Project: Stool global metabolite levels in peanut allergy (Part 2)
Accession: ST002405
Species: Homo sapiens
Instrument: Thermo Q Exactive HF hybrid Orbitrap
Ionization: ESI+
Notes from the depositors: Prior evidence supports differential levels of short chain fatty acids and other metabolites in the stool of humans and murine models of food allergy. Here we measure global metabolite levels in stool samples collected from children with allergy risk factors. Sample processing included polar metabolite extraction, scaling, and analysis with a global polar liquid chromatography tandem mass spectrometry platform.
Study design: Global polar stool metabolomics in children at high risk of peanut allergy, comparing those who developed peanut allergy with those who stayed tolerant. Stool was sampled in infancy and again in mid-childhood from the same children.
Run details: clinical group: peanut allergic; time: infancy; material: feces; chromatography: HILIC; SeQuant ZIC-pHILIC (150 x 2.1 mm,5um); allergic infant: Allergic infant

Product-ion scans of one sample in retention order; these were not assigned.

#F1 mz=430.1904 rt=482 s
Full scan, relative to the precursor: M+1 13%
69.071(0.08), 86.097(0.47), 132.102(1.00)

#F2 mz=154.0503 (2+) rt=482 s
53.039(0.04), 80.050(0.06), 81.034(0.01), 92.050(0.02), 108.045(0.03), 109.052(0.03), 112.040(0.02), 126.055(0.32), 136.039(0.04), 154.050(1.00)

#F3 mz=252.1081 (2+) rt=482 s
81.045(0.10), 82.053(0.04), 83.061(0.03), 85.040(0.03), 93.045(0.05), 95.061(0.05), 97.040(0.02), 108.056(0.07), 109.064(0.03), 110.072(0.16), 144.056(0.05), 162.066(0.03), 165.077(0.06), 171.067(0.02), 172.050(0.05), 189.077(0.04), 190.061(0.11), 207.088(0.03), 217.072(0.07), 218.056(0.03), 235.083(0.76), 252.109(1.00)

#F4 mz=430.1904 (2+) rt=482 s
69.071(0.06), 86.097(0.46), 132.102(1.00), 430.194(0.03)

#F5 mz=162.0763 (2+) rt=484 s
56.050(0.25), 70.066(0.09), 74.024(0.05), 74.061(0.14), 84.045(0.33), 98.061(0.68), 102.056(0.29), 116.050(0.10), 116.071(0.42), 120.066(0.08), 126.055(0.17), 130.050(0.12), 134.060(0.04), 144.045(0.05), 144.066(1.00), 145.050(0.04), 162.077(0.16)

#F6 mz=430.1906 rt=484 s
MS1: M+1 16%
69.071(0.07), 86.097(0.46), 132.102(1.00), 430.192(0.03)

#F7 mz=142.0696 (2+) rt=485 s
81.045(0.21), 82.043(0.06), 82.049(0.36), 95.061(0.04), 96.064(0.20), 124.059(1.00), 142.070(0.36)

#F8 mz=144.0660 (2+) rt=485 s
56.050(0.10), 70.066(0.15), 84.082(0.06), 98.061(1.00), 116.071(0.10), 144.066(0.33)

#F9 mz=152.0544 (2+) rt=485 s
56.050(0.77), 61.011(0.05), 63.007(0.53), 74.024(0.05), 74.061(0.07), 89.023(0.08), 102.056(0.24), 104.053(0.08), 106.049(1.00), 134.060(0.06), 135.028(0.68), 152.055(0.38)

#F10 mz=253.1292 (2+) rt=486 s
56.050(0.03), 70.066(0.07), 81.045(0.03), 83.061(0.20), 93.045(0.16), 110.072(1.00), 116.071(0.13), 138.066(0.08), 156.077(0.16), 235.119(0.81), 236.086(0.17), 253.129(0.21)

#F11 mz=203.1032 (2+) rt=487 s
60.045(0.30), 70.066(0.41), 116.071(1.00), 140.107(0.05), 185.092(0.10), 203.103(0.44)

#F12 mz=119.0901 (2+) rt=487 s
58.066(0.07), 59.069(0.10), 59.074(0.05), 60.077(0.08), 72.082(0.06), 73.085(0.23), 119.090(1.00)

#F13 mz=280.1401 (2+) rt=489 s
55.055(0.07), 56.050(0.05), 72.082(0.14), 84.081(0.33), 87.032(0.04), 97.029(0.04), 102.092(0.12), 118.087(0.08), 130.087(0.89), 198.113(0.04), 216.123(0.20), 234.134(0.15), 244.118(0.33), 262.129(1.00), 280.139(0.36)

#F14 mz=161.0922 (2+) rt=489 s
78.777(0.04), 90.056(1.00), 100.076(0.17), 115.087(0.20), 152.862(0.03), 161.092(0.72)

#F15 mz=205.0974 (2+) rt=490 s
91.055(0.04), 115.055(0.06), 118.066(0.25), 132.081(0.05), 143.073(0.06), 144.081(0.06), 146.060(0.26), 159.092(0.05), 188.071(1.00)

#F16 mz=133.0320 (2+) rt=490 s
53.039(0.04), 57.034(0.03), 58.996(0.11), 61.012(0.64), 70.074(0.10), 72.004(0.04), 74.991(0.04), 75.027(0.05), 77.006(0.04), 85.011(0.06), 85.029(0.14), 86.097(0.15), 87.027(1.00), 87.100(0.75), 105.001(0.06), 105.037(0.05), 133.032(0.70)

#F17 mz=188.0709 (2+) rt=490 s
91.055(0.13), 115.055(0.12), 117.058(0.04), 118.066(0.47), 142.065(0.05), 143.073(0.14), 144.081(0.19), 146.060(1.00), 170.060(0.07), 188.071(0.68)

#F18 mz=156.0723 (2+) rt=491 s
60.057(0.76), 63.018(0.47), 77.028(0.05), 78.068(0.05), 91.040(0.06), 107.066(0.20), 109.064(1.00), 110.072(0.04), 138.049(0.67), 156.072(0.25)

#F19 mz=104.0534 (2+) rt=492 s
56.050(0.38), 61.012(1.00)

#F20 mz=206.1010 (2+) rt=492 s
116.058(0.04), 118.066(0.06), 119.069(0.15), 133.084(0.03), 144.076(0.05), 145.085(0.05), 146.060(0.05), 147.064(0.19), 160.096(0.05), 189.074(1.00), 206.101(0.04)

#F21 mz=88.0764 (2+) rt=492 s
70.066(0.27), 88.076(1.00)

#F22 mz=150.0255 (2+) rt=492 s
56.050(0.74), 61.012(0.54), 74.024(0.06), 74.061(0.06), 87.027(0.09), 102.056(0.23), 104.053(1.00), 133.032(0.69)

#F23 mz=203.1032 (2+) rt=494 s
60.045(0.31), 70.066(0.41), 84.082(0.16), 116.071(1.00), 140.107(0.23), 157.097(0.05), 157.134(0.03), 185.092(0.09), 203.103(0.46)

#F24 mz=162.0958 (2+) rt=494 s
56.050(0.09), 70.066(0.10), 84.045(0.07), 90.056(0.22), 91.059(0.19), 98.061(0.89), 101.080(0.06), 102.056(0.06), 116.071(0.25), 144.066(1.00), 162.095(0.20)

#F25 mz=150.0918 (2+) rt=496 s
56.050(0.75), 61.012(0.53), 74.024(0.05), 74.061(0.06), 87.027(0.08), 102.055(0.21), 104.053(1.00), 133.032(0.69)

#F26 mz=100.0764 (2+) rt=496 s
55.055(0.02), 56.050(0.11), 72.082(0.02), 77.938(0.01), 78.205(0.01), 78.224(0.01), 78.229(0.01), 78.264(0.01), 78.270(0.01), 81.785(0.01), 82.066(0.03), 83.086(0.01), 85.351(0.01), 85.430(0.01), 85.544(0.01), 85.588(0.01), 93.890(0.01), 98.492(0.01), 100.076(1.00), 103.477(0.01)

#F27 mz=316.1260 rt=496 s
57.034(0.11), 68.998(0.10), 75.045(0.04), 171.029(0.48), 263.077(0.10), 281.087(1.00)

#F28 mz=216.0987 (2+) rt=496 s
60.045(0.11), 84.045(0.15), 98.061(0.05), 111.056(0.05), 126.055(0.16), 154.049(0.03), 171.077(0.13), 199.072(1.00), 216.098(0.05)

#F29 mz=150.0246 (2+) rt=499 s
56.050(0.69), 61.012(0.51), 74.024(0.05), 74.061(0.05), 84.045(0.03), 87.027(0.07), 102.055(0.22), 104.053(1.00), 133.032(0.69)

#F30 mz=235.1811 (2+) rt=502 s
58.066(0.06), 86.097(1.00), 110.072(0.04), 235.181(0.42)

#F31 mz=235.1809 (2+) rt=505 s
58.066(0.05), 86.097(1.00), 235.181(0.48)

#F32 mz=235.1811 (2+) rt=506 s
58.066(0.06), 86.097(1.00), 235.181(0.44)

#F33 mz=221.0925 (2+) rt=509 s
56.050(0.08), 74.061(0.31), 104.050(0.03), 120.066(0.10), 130.065(0.49), 132.045(0.22), 157.076(0.09), 158.060(0.27), 159.076(0.03), 175.087(1.00), 203.081(0.05), 203.103(0.10), 204.066(0.06), 221.092(0.23)

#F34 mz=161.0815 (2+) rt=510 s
55.019(0.09), 67.055(0.09), 69.071(0.38), 79.055(0.58), 90.056(0.59), 97.065(0.93), 100.076(0.10), 115.087(0.14), 125.060(0.92), 143.070(1.00)

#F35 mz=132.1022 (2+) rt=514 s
69.071(0.09), 86.097(1.00), 132.102(0.04)

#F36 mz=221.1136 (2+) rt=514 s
56.050(0.08), 74.061(0.36), 120.066(0.15), 130.065(0.47), 132.045(0.23), 157.076(0.08), 158.060(0.27), 159.076(0.04), 175.087(1.00), 203.082(0.04), 203.103(0.13), 204.066(0.05), 221.114(0.06)

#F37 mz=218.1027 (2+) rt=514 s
56.050(0.17), 70.066(0.54), 71.069(0.22), 74.061(0.41), 75.064(0.20), 81.034(0.25), 84.045(0.15), 84.081(0.19), 97.053(0.11), 110.061(0.08), 115.063(0.06), 116.071(0.69), 117.075(0.75), 126.092(0.05), 154.086(0.41), 156.065(0.05), 172.097(0.61), 182.082(0.15), 190.109(0.08), 200.093(0.62), 200.128(0.47), 218.102(1.00)

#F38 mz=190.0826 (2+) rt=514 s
59.061(0.14), 85.040(0.28), 88.040(0.07), 101.072(0.49), 130.050(0.23), 131.045(1.00), 144.102(0.07), 145.061(0.10), 147.077(0.16), 172.097(0.04), 173.056(0.19)

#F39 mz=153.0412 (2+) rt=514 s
55.030(0.05), 78.448(0.01), 81.009(0.01), 82.041(0.04), 110.035(0.32), 128.045(0.04), 136.014(0.03), 153.041(1.00)

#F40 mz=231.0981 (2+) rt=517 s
56.050(0.11), 70.066(0.11), 71.069(0.05), 74.061(0.25), 84.045(0.46), 84.082(0.05), 111.056(0.05), 112.076(0.05), 125.071(0.03), 140.071(0.26), 167.082(0.17), 168.066(0.03), 169.061(0.27), 185.092(0.14), 185.112(0.06), 195.077(0.41), 213.087(1.00), 231.095(0.12)

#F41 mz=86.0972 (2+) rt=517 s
54.126(0.04), 57.058(0.08), 58.066(0.05), 64.414(0.03), 69.071(0.53), 74.473(0.03), 77.694(0.03), 77.698(0.03), 77.745(0.05), 77.749(0.04), 77.780(0.04), 77.808(0.05), 77.814(0.04), 77.841(0.04), 77.939(0.04), 81.135(0.03), 81.241(0.04), 81.303(0.04), 86.097(1.00), 93.160(0.03), 93.237(0.03), 93.258(0.03)

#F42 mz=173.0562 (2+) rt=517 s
56.050(0.05), 59.061(0.21), 70.066(0.05), 83.061(0.03), 84.045(0.07), 85.040(0.61), 86.097(0.22), 101.071(0.23), 116.071(0.09), 117.066(0.11), 130.050(0.12), 130.062(0.08), 131.045(1.00), 132.102(0.09), 145.061(0.17)

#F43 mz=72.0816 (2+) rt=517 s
55.055(0.04), 62.808(0.01), 68.957(0.01), 69.660(0.01), 72.082(1.00), 74.887(0.01), 74.950(0.01), 77.941(0.01), 78.199(0.01), 78.204(0.01), 78.247(0.01), 78.275(0.01), 78.300(0.01), 78.305(0.01), 78.328(0.01), 78.333(0.01), 78.355(0.01), 79.274(0.01), 81.743(0.01), 81.823(0.01), 85.522(0.01)

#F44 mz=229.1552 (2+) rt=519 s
58.066(0.04), 60.082(0.02), 68.050(0.01), 70.066(0.27), 96.081(0.03), 114.055(0.02), 114.092(0.01), 142.086(0.08), 229.155(1.00)

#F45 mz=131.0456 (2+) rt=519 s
85.040(1.00), 131.045(0.32)

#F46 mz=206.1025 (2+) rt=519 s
69.034(0.04), 71.037(0.05), 99.045(0.06), 115.063(0.10), 142.086(0.07), 160.097(0.04), 170.081(0.07), 188.092(1.00), 189.074(0.12), 206.103(0.17)

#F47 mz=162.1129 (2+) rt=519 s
58.066(0.20), 59.074(0.09), 60.082(0.01), 89.826(0.01), 98.061(0.01), 116.071(0.02), 144.066(0.02), 152.788(0.01), 162.113(1.00)

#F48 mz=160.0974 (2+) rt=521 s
56.050(0.02), 68.051(0.01), 69.071(0.02), 70.066(0.29), 72.081(0.02), 73.085(0.01), 79.055(0.01), 84.081(0.09), 96.081(0.05), 114.055(0.03), 114.092(0.30), 125.060(0.02), 142.086(0.08), 160.097(1.00)

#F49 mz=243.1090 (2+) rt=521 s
56.050(0.04), 70.030(0.05), 84.045(0.54), 87.056(0.04), 139.050(0.15), 167.045(0.05), 181.061(0.11), 198.087(0.06), 209.056(1.00), 226.082(0.99)

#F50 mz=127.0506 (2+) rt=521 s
81.045(1.00), 127.050(0.29)

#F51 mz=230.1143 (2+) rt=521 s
58.066(0.05), 70.066(1.00), 71.069(0.17), 87.056(0.06), 116.071(0.20), 125.071(0.11), 143.090(0.08), 171.077(0.22), 184.108(0.72), 195.077(0.30), 196.061(0.53), 212.103(0.07), 213.087(0.36), 230.116(0.99)

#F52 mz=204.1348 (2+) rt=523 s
60.045(0.05), 69.034(0.03), 70.066(0.04), 71.050(0.12), 71.061(0.08), 84.045(0.12), 96.045(0.11), 97.029(0.03), 98.060(0.06), 109.029(0.04), 116.071(0.03), 117.074(0.04), 126.055(0.24), 134.081(0.05), 138.055(0.55), 144.066(0.23), 158.081(0.03), 158.129(0.11), 168.066(0.14), 186.076(0.14), 204.135(1.00)

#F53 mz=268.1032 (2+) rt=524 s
57.034(0.02), 69.034(0.12), 81.034(0.07), 83.061(0.02), 84.045(0.04), 85.029(0.20), 97.029(0.08), 109.029(0.06), 110.072(0.08), 111.075(0.05), 127.039(0.23), 145.050(0.36), 152.852(0.03), 187.061(0.19), 205.071(0.66), 215.055(0.08), 222.107(0.09), 233.065(0.03), 250.100(0.13), 268.105(1.00)

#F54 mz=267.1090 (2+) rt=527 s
56.050(0.03), 81.046(0.06), 82.053(0.07), 83.061(0.09), 84.045(0.12), 93.045(0.07), 102.056(0.02), 110.072(0.33), 148.087(0.03), 166.062(0.04), 176.082(0.08), 194.093(0.02), 204.077(0.03), 221.104(0.20), 239.115(0.04), 249.098(0.22), 250.081(0.02), 267.109(1.00)

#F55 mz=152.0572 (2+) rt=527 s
55.030(0.01), 56.050(0.02), 59.050(0.01), 63.007(0.01), 73.066(0.01), 82.041(0.01), 96.045(0.02), 106.049(0.02), 107.036(0.01), 109.052(0.01), 110.035(0.12), 128.046(0.03), 134.046(0.02), 134.060(0.02), 135.030(0.13), 152.057(1.00)

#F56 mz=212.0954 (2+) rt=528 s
58.066(0.05), 59.050(0.01), 70.066(0.01), 72.082(0.04), 87.045(0.01), 88.076(0.01), 90.092(0.03), 112.040(0.01), 123.012(0.03), 125.071(0.01), 151.048(0.01), 159.064(0.01), 166.098(0.01), 168.069(0.01), 169.059(0.01), 195.078(0.02), 212.095(1.00)

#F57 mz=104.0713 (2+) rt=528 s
56.050(0.03), 58.066(1.00), 61.012(0.09), 77.892(0.03), 77.937(0.03), 86.061(0.04), 87.045(0.05), 96.220(0.03), 104.071(0.38)

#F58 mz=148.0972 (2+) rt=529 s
70.691(0.05), 72.017(0.04), 74.024(1.00), 75.169(0.04), 78.416(0.05), 78.426(0.05), 78.502(0.05), 84.082(0.17), 85.697(0.05), 85.772(0.05), 85.790(0.04), 86.358(0.05), 89.656(0.04), 94.078(0.04), 99.337(0.04), 102.092(0.44), 107.875(0.04), 121.777(0.05), 130.086(0.08), 130.949(0.04), 148.097(0.28), 152.746(0.05)

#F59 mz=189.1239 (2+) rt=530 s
60.082(0.52), 69.034(0.07), 70.066(0.49), 72.082(0.08), 75.892(0.03), 84.045(0.12), 84.082(0.04), 85.029(0.14), 102.056(0.07), 114.092(0.20), 116.071(0.08), 126.092(0.41), 129.074(0.07), 130.050(1.00), 143.091(0.08), 143.118(0.16), 146.045(0.06), 189.124(0.63)

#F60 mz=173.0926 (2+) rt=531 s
59.061(0.04), 70.066(0.51), 85.040(0.17), 86.097(0.17), 116.071(1.00), 117.066(0.10), 127.087(0.11), 128.071(0.05), 130.061(0.04), 131.045(0.26), 132.102(0.06), 145.061(0.14), 155.028(0.04), 173.092(0.44)

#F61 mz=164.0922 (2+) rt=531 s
56.050(0.14), 57.034(0.04), 70.066(0.12), 72.045(0.03), 72.082(0.08), 74.061(0.08), 75.045(0.22), 78.071(0.03), 81.528(0.03), 82.066(0.11), 85.029(0.05), 86.061(0.10), 100.076(0.84), 104.071(0.08), 118.087(0.96), 128.071(0.22), 146.081(0.81), 164.092(1.00)

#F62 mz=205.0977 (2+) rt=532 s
73.029(0.07), 85.029(0.11), 99.045(0.07), 109.029(0.06), 115.055(0.04), 118.066(0.21), 127.039(0.11), 132.081(0.05), 139.059(0.06), 143.073(0.06), 144.081(0.04), 145.050(0.04), 146.060(0.27), 159.092(0.05), 188.071(1.00)

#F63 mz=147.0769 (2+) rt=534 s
64.928(0.06), 69.034(0.04), 77.842(0.03), 78.466(0.04), 78.471(0.03), 78.586(0.03), 78.596(0.04), 78.603(0.03), 86.061(1.00), 101.080(0.13), 107.875(0.05), 123.965(0.14), 130.051(0.03), 132.499(0.04), 138.566(0.04), 154.560(0.03)
